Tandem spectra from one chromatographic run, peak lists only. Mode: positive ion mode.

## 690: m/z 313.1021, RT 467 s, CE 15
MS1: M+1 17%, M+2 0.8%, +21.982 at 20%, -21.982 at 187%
strong (>30%): 108.997 114.902 120.084 148.087 151.002 156.045 156.081 161.135 173.082 189.167 230.087 255.137 255.154 273.161

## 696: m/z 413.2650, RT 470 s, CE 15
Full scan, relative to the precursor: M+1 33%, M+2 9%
strong (>30%): 114.068 135.116 154.924 182.084 185.060 185.881 189.052 198.765 208.205 211.006 244.013 268.916 335.769 407.183

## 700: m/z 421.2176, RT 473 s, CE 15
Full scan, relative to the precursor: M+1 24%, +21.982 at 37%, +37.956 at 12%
strong (>30%): 105.070 123.118 133.101 141.057 153.074 166.127 169.965 177.834 180.137 216.060 217.033 259.801 325.145 333.211

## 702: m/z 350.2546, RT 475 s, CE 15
strong (>30%): 115.095 116.093 131.885 148.086 171.122 180.175 183.120 212.144 247.090 249.010 287.064 293.209 297.971

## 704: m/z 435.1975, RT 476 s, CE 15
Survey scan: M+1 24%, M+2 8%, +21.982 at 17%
strong (>30%): 181.012 183.886 199.022 220.146 259.162 324.074 324.671 409.176 412.793 421.138 421.152 424.779 426.711 435.199

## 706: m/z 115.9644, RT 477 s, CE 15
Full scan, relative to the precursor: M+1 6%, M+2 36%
strong (>30%): 115.058

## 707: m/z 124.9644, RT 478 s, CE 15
strong (>30%): 113.580

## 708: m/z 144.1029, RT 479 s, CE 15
strong (>30%): 144.103

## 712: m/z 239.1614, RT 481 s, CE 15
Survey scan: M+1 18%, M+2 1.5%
strong (>30%): 141.073 143.086 144.055 155.077 164.078 194.093 197.923 205.109

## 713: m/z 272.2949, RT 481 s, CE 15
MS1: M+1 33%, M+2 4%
strong (>30%): 103.055 115.054 128.062 142.076 157.103 161.130 174.055 185.069 201.140 231.828 234.975

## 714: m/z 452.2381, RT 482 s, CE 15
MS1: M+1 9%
strong (>30%): 170.048 174.980 180.175 187.072 224.028 277.837 281.214 308.211 350.708 393.287 413.263 428.926 436.283 441.380

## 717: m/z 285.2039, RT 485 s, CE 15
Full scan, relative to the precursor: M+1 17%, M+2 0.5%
strong (>30%): 119.088 121.851 137.027 155.055 158.873 159.114 174.864 177.859 186.137 227.120 229.123 236.068 244.216 285.203

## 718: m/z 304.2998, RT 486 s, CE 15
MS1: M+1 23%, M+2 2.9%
strong (>30%): 118.872 130.075 134.948 145.063 159.118 161.131 161.864 173.022 183.117 212.237 212.242 243.194 263.215 304.297

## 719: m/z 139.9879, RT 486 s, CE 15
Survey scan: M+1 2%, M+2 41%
strong (>30%): 121.076

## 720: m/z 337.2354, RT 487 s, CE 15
strong (>30%): 337.235
medium (5-30%): 132.903 201.160 209.919 232.059 242.153 310.881 311.221

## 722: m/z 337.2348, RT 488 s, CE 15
strong (>30%): 116.091 119.087 185.054 196.956 205.807 223.106 239.025 254.840 257.752 261.272 268.183 302.973 307.964 328.069

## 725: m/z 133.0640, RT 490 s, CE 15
strong (>30%): 100.956 126.960 133.063

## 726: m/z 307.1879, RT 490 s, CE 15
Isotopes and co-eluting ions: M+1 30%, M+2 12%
strong (>30%): 145.102 149.082 152.142 156.891 184.890 198.148 223.097 226.139 250.156 270.110 307.185

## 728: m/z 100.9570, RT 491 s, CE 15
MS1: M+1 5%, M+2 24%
strong (>30%): 100.201 100.210

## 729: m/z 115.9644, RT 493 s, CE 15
strong (>30%): 115.056

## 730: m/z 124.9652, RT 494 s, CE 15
strong (>30%): 124.085

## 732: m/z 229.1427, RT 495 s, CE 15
strong (>30%): 136.110 145.092 151.037 151.042 173.091 173.934 174.129
medium (5-30%): 152.059 157.086 189.111 192.144 203.090 229.141

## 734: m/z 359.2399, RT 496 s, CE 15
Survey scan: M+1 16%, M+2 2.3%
strong (>30%): 359.240
weak (<5%): 109.100 117.907 144.855 189.218 193.053 203.086 223.864 228.218 239.849 277.788 296.206 301.996 343.255

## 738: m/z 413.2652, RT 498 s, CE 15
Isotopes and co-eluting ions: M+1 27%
strong (>30%): 143.083 147.118 157.101 224.918 234.125 252.956 270.246 295.035 342.784 358.235 408.879 413.260

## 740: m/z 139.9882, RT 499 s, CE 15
strong (>30%): 100.959 101.931 125.078 134.148

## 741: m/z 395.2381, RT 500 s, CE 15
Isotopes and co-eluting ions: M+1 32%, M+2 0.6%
strong (>30%): 175.992 189.017 276.190 351.287 395.240
medium (5-30%): 204.999 235.869 237.061 241.272 258.759 336.326 359.680 389.249 392.700

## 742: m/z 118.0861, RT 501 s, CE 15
strong (>30%): 102.915

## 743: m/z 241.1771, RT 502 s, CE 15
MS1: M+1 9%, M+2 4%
strong (>30%): 127.053 163.064 186.100 195.902 201.116 213.130 213.165 228.108
medium (5-30%): 158.098 184.087

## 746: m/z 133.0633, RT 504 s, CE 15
strong (>30%): 100.922 100.957 106.101 110.055 118.957 123.890 123.931 126.859

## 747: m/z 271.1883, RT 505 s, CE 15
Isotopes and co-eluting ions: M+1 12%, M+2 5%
strong (>30%): 128.063 133.079 157.103 165.970 197.135 200.123 201.829 204.152 214.122 221.132 222.920 231.146 238.913 242.108

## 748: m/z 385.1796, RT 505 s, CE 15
strong (>30%): 197.114 224.952 260.142 290.089 292.301 296.294 325.331 337.909 344.165 346.920 349.268 354.119
medium (5-30%): 189.880 259.180

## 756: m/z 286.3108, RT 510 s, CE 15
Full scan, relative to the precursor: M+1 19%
strong (>30%): 106.068 115.043 117.959 146.106 173.035 175.813 196.971 215.093 228.090 245.104 245.254 247.006 247.033

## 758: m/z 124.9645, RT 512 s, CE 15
strong (>30%): 101.027 106.053 113.022 119.080
medium (5-30%): 110.853

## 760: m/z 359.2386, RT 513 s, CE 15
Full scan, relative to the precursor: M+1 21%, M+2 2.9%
strong (>30%): 359.240
medium (5-30%): 175.039 181.877 270.085 327.885
weak (<5%): 205.913 207.087 208.114 269.106 331.272

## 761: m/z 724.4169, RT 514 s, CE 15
strong (>30%): 540.915 724.419
medium (5-30%): 160.036 227.199 345.916 360.825 374.401 386.121 419.280 466.708 513.658 516.734 518.668 677.372

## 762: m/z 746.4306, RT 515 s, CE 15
strong (>30%): 222.184 227.201 746.431
medium (5-30%): 323.918 422.762 437.229 437.691 528.591 571.097 614.807 644.605 695.691 695.923 700.946

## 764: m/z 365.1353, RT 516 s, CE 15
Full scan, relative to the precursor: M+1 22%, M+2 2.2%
strong (>30%): 365.133
medium (5-30%): 103.026 130.064 136.924 148.190 180.159 206.035 215.948 222.959 228.853 272.072 284.732 303.032 336.324

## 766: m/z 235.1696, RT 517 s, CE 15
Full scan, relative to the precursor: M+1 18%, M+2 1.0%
strong (>30%): 136.889 177.921 178.107 217.101 235.172

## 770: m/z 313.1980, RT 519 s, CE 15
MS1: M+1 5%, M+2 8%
strong (>30%): 186.208 200.967 205.200 313.196
medium (5-30%): 129.167 138.151 146.855 200.220 206.247 215.886 227.940 254.250 290.226 294.236

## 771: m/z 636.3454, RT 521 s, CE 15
strong (>30%): 144.081 636.344
medium (5-30%): 102.089 278.135 315.174 367.805 418.760 462.683 486.781 551.350 557.253 570.284 592.654 629.095

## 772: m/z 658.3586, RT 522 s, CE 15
strong (>30%): 184.890 200.042 283.265 293.227 354.078 355.131 379.250 445.990 514.295 544.226 545.739 546.349 599.472 618.229

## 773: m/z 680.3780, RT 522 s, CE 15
strong (>30%): 256.886 285.131 315.200 363.766 369.029 395.169 410.161 423.870 446.722 509.688 614.806 622.241 629.573 647.889

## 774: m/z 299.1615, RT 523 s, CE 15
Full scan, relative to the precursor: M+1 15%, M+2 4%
strong (>30%): 102.006 109.103 119.959 132.966 163.984 175.863 185.891 213.116 238.123 243.161 265.016 291.137

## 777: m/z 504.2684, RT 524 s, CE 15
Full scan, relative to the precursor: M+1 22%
strong (>30%): 270.961 359.696 430.973 504.266
medium (5-30%): 248.930 255.798 269.009 274.225 284.099 336.751 346.274 373.755 392.723 413.756

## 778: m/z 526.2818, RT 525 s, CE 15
strong (>30%): 115.053 162.112 193.022 250.080 269.242 305.162 332.728 340.362 383.185 461.244 483.263 502.035 512.254 526.276

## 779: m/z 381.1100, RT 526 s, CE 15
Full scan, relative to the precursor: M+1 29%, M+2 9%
strong (>30%): 184.892 232.084 271.859 276.081 321.191 336.328 342.110

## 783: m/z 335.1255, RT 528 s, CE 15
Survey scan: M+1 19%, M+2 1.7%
strong (>30%): 335.128
medium (5-30%): 298.230
weak (<5%): 130.941 134.868 156.080 168.129 201.200 241.102 252.836 259.809 261.272 269.843 277.699 333.334

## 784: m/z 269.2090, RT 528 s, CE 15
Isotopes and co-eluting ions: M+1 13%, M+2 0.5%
strong (>30%): 121.099 128.062 131.059 147.093 157.091 163.054 165.975 168.088 190.160 250.934

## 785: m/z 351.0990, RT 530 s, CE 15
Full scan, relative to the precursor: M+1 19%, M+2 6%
strong (>30%): 164.873 213.079 230.139 248.928 254.873 271.027
medium (5-30%): 105.070 162.878 171.090 186.224 210.882

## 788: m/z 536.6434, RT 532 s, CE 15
strong (>30%): 184.889 435.667 536.647
medium (5-30%): 110.888 130.865 227.201 267.142 393.018 408.757 413.804 429.100 449.987 518.789 525.449

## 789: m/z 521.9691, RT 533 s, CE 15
strong (>30%): 184.073 521.967
medium (5-30%): 139.037 170.927 270.247 271.717 315.187 349.433 403.230 463.214 483.820 508.525 508.766 513.906

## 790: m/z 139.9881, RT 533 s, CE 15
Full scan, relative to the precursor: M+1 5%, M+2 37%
strong (>30%): 130.107

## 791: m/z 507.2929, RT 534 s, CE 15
strong (>30%): 507.298
medium (5-30%): 151.024 271.158 280.895 295.064 349.160 362.105 369.793 370.308 400.331 411.351 433.243 467.115 479.245

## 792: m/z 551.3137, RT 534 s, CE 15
strong (>30%): 153.002 176.110 194.017 267.098 316.186 347.044 437.870 452.919 479.106 507.554 517.295 519.321 546.610 551.321

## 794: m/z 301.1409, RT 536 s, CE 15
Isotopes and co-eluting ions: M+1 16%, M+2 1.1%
strong (>30%): 140.883 184.891 187.109 195.214 223.943 225.095 237.051 241.271 242.265 253.110 275.167 282.095 289.121 301.144

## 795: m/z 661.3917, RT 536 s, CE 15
strong (>30%): 661.386 661.397
weak (<5%): 295.077 312.690 357.867 446.274 501.004 532.124 550.787 587.373 601.355 635.178 637.226 655.700

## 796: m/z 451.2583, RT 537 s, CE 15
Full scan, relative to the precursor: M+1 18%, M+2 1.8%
strong (>30%): 140.075 252.745 299.330 310.913 408.485 413.261
medium (5-30%): 307.199 315.251 368.366 414.814 428.228 434.328

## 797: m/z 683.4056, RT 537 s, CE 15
strong (>30%): 164.919 683.400 683.410
medium (5-30%): 227.205 281.309 341.016 355.071 401.986 407.200 617.367 640.611 661.713 662.226 664.399

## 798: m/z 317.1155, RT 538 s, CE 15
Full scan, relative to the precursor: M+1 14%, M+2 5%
strong (>30%): 105.020 106.016 107.017 143.941 147.973 150.968 156.874 184.888 198.096 227.806 238.180 258.202 272.121 302.140

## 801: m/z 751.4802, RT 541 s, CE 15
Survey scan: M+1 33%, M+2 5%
strong (>30%): 751.482
medium (5-30%): 442.469 448.899 662.406 717.430
weak (<5%): 185.116 312.840 420.659 491.219 612.282 622.663 628.025 689.709 733.145

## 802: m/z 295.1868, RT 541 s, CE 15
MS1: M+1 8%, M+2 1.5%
strong (>30%): 143.950 144.057 167.085 188.057 189.135 198.876 239.092 265.261

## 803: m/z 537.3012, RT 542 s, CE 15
strong (>30%): 155.066 166.925 194.949 200.864 243.114 282.052 363.020 432.717 507.300
medium (5-30%): 162.908 185.077 225.022 338.832 410.797

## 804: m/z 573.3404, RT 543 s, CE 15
strong (>30%): 375.188 573.336 573.349
medium (5-30%): 121.062 134.108 157.003 185.828 217.123 319.902 375.170 519.081 519.413 528.299 566.037

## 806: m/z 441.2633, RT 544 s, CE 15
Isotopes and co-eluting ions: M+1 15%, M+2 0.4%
strong (>30%): 441.264
medium (5-30%): 117.953 199.928 261.833 282.789 289.887 306.019 330.678 353.000 400.100 410.749 414.486 414.758 422.222

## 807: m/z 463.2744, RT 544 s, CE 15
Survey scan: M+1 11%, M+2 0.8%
strong (>30%): 463.277
medium (5-30%): 151.943 173.082 192.087 201.866 214.965 227.209 239.767 248.069 254.000 287.316 295.238 393.154 423.213

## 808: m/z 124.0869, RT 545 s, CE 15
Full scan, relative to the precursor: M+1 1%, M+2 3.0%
strong (>30%): 117.143 124.085 124.090

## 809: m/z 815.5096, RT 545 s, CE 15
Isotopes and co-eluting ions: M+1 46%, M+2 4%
strong (>30%): 815.514
weak (<5%): 196.867 287.142 288.150 326.000 444.899 445.217 448.156 494.171 567.297 634.789 753.173 782.967 784.284

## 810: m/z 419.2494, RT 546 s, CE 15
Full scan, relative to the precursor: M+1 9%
strong (>30%): 195.105 207.119 209.046 218.808 222.909 228.995 241.128 262.098 321.146 336.181 348.335 377.253 389.069 393.240

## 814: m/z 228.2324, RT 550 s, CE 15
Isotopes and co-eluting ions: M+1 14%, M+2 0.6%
strong (>30%): 105.045 107.069 109.066 116.054 142.066 159.089 170.095 185.089
medium (5-30%): 132.089 146.898 157.074 170.082 174.104

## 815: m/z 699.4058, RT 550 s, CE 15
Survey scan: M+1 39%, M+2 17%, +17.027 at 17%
strong (>30%): 699.405
medium (5-30%): 128.955 264.931 288.150 328.850 373.071 375.180 428.049 441.527 510.854 533.324 546.063 625.206 639.412

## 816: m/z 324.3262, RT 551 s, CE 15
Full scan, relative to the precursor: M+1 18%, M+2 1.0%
strong (>30%): 115.966 136.076 153.892 171.081 174.862 184.890 186.070 186.223 193.962 197.130 203.039 243.882 287.100 287.201

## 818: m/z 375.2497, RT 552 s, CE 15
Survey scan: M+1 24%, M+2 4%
strong (>30%): 375.249
medium (5-30%): 111.115 136.957 166.893 316.094 320.743
weak (<5%): 121.930 147.078 168.073 197.918 235.025 303.983 348.840 370.958

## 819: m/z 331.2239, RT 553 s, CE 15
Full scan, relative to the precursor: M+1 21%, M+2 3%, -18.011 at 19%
strong (>30%): 178.063 209.999 240.268 289.143 290.361
medium (5-30%): 149.025 150.046 179.943 199.865 216.889 221.004 253.139 274.800 296.242

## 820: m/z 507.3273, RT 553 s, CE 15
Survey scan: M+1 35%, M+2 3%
strong (>30%): 507.326
medium (5-30%): 185.099 243.120 283.221 306.814 309.277 320.688 328.130 351.368 360.823 392.985 398.030 421.217 422.220

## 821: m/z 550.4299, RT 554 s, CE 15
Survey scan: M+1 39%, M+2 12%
strong (>30%): 137.008 177.075 259.087 331.175 383.307 416.398 550.426
medium (5-30%): 131.056 164.074 322.864 335.277 383.317 439.327 479.139

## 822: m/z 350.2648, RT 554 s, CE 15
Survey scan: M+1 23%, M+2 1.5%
strong (>30%): 124.114 145.103 169.892 181.975 224.032 229.090 254.171 255.063 263.162 264.086 281.939 285.193 318.180 341.912

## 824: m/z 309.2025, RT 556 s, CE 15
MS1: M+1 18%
strong (>30%): 114.852 117.940 162.955 184.085 191.816 192.786 219.961 230.223 238.892 239.014 250.041 302.146 305.133 309.201

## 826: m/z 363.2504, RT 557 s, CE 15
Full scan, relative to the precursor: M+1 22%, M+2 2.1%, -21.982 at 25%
strong (>30%): 239.004 363.254
medium (5-30%): 138.928 171.118 184.890 212.104 221.928 230.982 247.132 262.919 322.100 322.332

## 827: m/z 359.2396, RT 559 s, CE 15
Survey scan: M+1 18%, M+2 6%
strong (>30%): 359.239
medium (5-30%): 162.064 180.894 184.890 188.054 202.068 255.157 286.307 314.342 344.816
weak (<5%): 248.113 253.054 268.299 336.210

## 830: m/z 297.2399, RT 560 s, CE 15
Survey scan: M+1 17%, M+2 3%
strong (>30%): 297.241
medium (5-30%): 104.938 105.068 108.098 168.079 170.186 188.134 219.264 239.024 240.235 248.279 264.205 285.825 292.304

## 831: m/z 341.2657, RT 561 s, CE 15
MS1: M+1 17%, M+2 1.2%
strong (>30%): 341.266
medium (5-30%): 187.012 188.169 298.273 328.879 338.928
weak (<5%): 164.872 193.074 210.097 240.252 254.148 271.200 295.208 304.991

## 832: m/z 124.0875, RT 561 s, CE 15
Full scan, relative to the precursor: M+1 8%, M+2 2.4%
strong (>30%): 124.086
medium (5-30%): 109.705

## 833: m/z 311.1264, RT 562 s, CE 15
strong (>30%): 142.076 150.028 163.103 189.079 193.078 200.106 211.957 236.119 253.144 259.201 267.137 294.152 297.123 311.131

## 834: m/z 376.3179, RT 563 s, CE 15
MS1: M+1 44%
strong (>30%): 100.077 125.061 132.081 184.926 188.033 199.078 200.865 236.821 244.051 266.149 276.127 357.251
medium (5-30%): 176.040 300.684

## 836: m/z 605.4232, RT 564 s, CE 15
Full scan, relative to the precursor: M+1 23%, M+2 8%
strong (>30%): 605.422
weak (<5%): 166.037 196.086 200.863 257.212 294.165 336.406 405.710 412.754 460.015 462.145 469.918 516.684 572.405

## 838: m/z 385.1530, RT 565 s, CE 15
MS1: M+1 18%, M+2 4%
strong (>30%): 114.094 134.096 163.003 180.894 184.890 219.009 225.032 227.848 232.024 277.120 277.164 287.163 344.142 368.814

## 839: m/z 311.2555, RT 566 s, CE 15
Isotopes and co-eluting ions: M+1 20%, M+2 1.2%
strong (>30%): 107.088 260.008 268.264 270.112 311.255
medium (5-30%): 115.093 131.075 137.086 169.097 171.090 187.107 197.087 251.167 281.881

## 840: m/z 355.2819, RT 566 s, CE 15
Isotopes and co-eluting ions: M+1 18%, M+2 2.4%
strong (>30%): 355.283
medium (5-30%): 109.076 113.094 210.934 216.833 230.887 253.068 267.070 300.119 301.194 314.985
weak (<5%): 211.874 274.151 285.173

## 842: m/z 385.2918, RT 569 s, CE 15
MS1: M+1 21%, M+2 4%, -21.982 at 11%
strong (>30%): 385.293
medium (5-30%): 152.972 184.885 210.912 236.752 243.277 244.753 268.049 279.050 296.339 328.017 344.130 345.164 378.714

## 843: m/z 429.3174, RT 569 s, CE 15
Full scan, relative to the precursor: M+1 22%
strong (>30%): 429.316
medium (5-30%): 228.125 245.153 289.164 311.294 334.361 338.071 339.234 343.018 420.663
weak (<5%): 180.811 250.073 258.015 340.386

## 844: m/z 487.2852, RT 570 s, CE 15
strong (>30%): 172.010 184.890 200.865 216.837 244.941 255.230 262.075 319.120 393.225 409.814 411.178 416.112 422.427 438.417

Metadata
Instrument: Waters SYNAPT G2-S
